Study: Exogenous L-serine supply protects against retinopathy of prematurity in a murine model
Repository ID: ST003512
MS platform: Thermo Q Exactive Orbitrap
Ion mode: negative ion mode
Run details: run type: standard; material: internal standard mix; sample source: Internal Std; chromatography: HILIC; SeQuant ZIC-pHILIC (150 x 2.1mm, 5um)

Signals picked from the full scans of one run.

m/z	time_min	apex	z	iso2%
392.856	12.51	1.9e4	-	-
395.129	12.51	1.5e4	-	-
335.878	12.51	8.5e3	-	-
482.101	12.51	8.1e3	-	-
78.383	12.51	7.4e3	-	-
332.889	12.51	7.0e3	-	-
241.083	12.51	5.9e3	-	-
341.205	12.51	5.6e3	-	-
428.855	12.51	5.5e3	-	-
274.871	12.53	2.9e4	-	-
232.901	12.53	1.5e4	-	-
238.898	12.53	1.0e4	-	-
454.812	12.53	9.8e3	-	-
473.105	12.53	6.8e3	-	-
214.882	12.53	5.7e3	-	-
409.144	12.55	3.6e4	-	-
96.985	12.55	1.9e4	-	-
78.970	12.55	1.6e4	-	-
178.883	12.55	1.4e4	-	-
434.863	12.55	1.3e4	-	-
496.794	12.55	8.8e3	-	-
261.049	12.55	8.0e3	-	-
197.894	12.55	7.8e3	-	-
416.827	12.57	1.1e4	-	-
338.915	12.57	8.7e3	-	-
117.019	12.57	6.7e3	-	-
275.871	12.57	6.2e3	-	-
186.963	12.60	7.0e3	-	-
228.920	12.62	2.1e4	-	-
96.986	12.62	1.6e4	-	-
78.971	12.62	1.4e4	-	-
78.945	12.62	1.1e4	-	-
88.487	12.62	6.1e3	-	-
236.909	12.64	1.8e4	-	-
396.853	12.64	1.3e4	-	-
104.034	12.64	9.1e3	-	-
363.053	12.64	8.7e3	-	-
179.018	12.64	7.8e3	-	-
330.869	12.64	7.0e3	-	-
293.178	12.64	6.6e3	-	-
